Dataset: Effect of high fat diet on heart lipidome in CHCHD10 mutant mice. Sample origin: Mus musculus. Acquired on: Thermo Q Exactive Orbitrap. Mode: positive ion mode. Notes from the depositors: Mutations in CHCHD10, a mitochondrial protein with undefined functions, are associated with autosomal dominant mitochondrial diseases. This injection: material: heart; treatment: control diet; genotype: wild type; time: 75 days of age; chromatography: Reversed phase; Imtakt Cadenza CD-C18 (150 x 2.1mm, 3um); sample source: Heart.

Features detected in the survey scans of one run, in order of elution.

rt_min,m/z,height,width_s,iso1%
21.71,1024.7651,7.8e5,11,60
21.71,842.6596,7.2e5,7,50
21.71,897.6400,4.7e5,14,-
21.71,667.5695,4.2e5,16,-
21.71,835.1765,4.1e5,8,-
21.71,895.6395,4.1e5,13,-
21.71,734.6026,3.6e5,13,-
21.71,820.7028,3.4e5,17,-
21.73,760.6194,1.3e6,11,50
21.73,647.5594,1.1e6,8,40
21.73,598.5586,8.3e5,11,51
21.73,880.1715,4.7e5,8,98
21.73,837.6149,4.2e5,6,-
21.73,899.6523,2.8e5,6,-
21.73,363.2888,2.8e5,8,-
21.73,916.6373,2.6e5,7,-
21.75,922.6587,2.1e6,15,48
21.75,745.5946,1.8e6,9,49
21.75,467.3728,1.6e6,11,25
21.75,670.5456,1.4e6,9,-
21.75,930.7748,1.4e6,32,-
21.75,731.5768,5.2e5,7,-
21.75,935.6570,3.1e5,14,-
21.75,848.7312,2.6e5,15,-
21.77,726.6237,2.5e6,9,43
21.77,670.5762,8.6e5,9,46
21.77,676.5863,7.8e5,7,44
21.77,892.6748,6.8e5,9,73
21.77,692.5816,5.8e5,13,53
21.77,826.7118,5.3e5,11,46
21.77,700.6071,4.7e5,8,55
21.77,385.2732,4.3e5,9,-
21.77,681.5439,3.8e5,5,-
21.79,626.5713,2.0e6,10,43
21.79,787.5819,8.8e5,8,38
21.79,866.6491,5.6e5,6,-
21.79,879.7443,5.3e5,12,-
21.79,852.7264,4.7e5,10,-
21.79,936.7324,4.4e5,26,-
21.79,600.5555,3.3e5,11,-
21.79,675.5310,3.2e5,7,-
21.79,646.5756,3.1e5,8,-
21.79,651.5325,2.7e5,8,-
21.79,805.6511,2.6e5,11,-
21.79,812.6491,2.5e5,6,-
21.81,850.6731,3.9e6,8,52
21.81,771.6104,3.3e6,11,53
21.81,828.6909,2.9e6,10,41
21.81,666.6389,1.9e6,10,50
21.81,652.5871,1.9e6,11,46
21.81,493.3884,1.7e6,11,32
21.81,631.5271,1.1e6,8,-
21.81,828.6470,8.6e5,10,48
21.81,632.5290,7.7e5,10,21
21.81,657.5427,7.3e5,10,-
21.81,1076.7896,6.9e5,10,66
21.81,688.6207,6.2e5,10,-
21.81,831.6653,6.0e5,12,-
21.81,857.6833,5.2e5,11,-
21.81,591.5335,4.6e5,10,-
21.81,906.7295,4.4e5,8,-
21.81,853.7262,4.1e5,11,-
21.81,791.6750,3.5e5,12,-
21.81,619.5166,3.2e5,13,-
21.81,770.6471,3.0e5,12,-
21.81,683.4993,2.9e5,12,-
21.81,833.7015,2.9e5,7,-
21.81,876.7652,2.8e5,11,-
21.81,821.7027,2.7e5,10,-
21.81,822.7162,2.5e5,10,-
21.81,1081.7433,2.5e5,6,105
21.81,673.5164,2.5e5,6,-
21.83,810.6813,2.7e6,13,53
21.83,797.6261,2.0e6,11,59
21.83,580.6388,1.6e6,11,37
21.83,813.6004,5.8e5,11,46
21.83,805.5941,2.9e5,12,-
21.85,784.6650,1.7e6,11,49
21.85,596.5974,1.1e6,10,39
21.87,704.5817,1.8e6,11,51
21.87,852.6465,1.8e6,8,-
21.87,716.6180,1.6e6,10,46
21.87,802.6316,1.5e6,10,51
21.87,876.7270,9.8e5,16,65
21.87,721.5732,5.7e5,8,51
21.87,881.6823,4.8e5,16,63
21.87,831.7240,4.7e5,5,-
21.87,649.6321,4.0e5,10,-
21.87,957.7723,2.9e5,11,-
21.87,926.7982,2.6e5,10,-
21.89,695.5579,3.2e6,8,43
21.89,730.5975,1.5e6,10,51
21.89,773.6530,6.7e5,11,53
21.89,711.5307,6.4e5,6,49
21.89,952.8147,5.0e5,12,49
21.89,677.5473,4.8e5,10,-
21.89,824.6128,3.9e5,10,55
21.89,715.6063,3.1e5,6,-
21.91,630.5796,2.8e6,8,50
21.91,832.6736,9.4e5,10,51
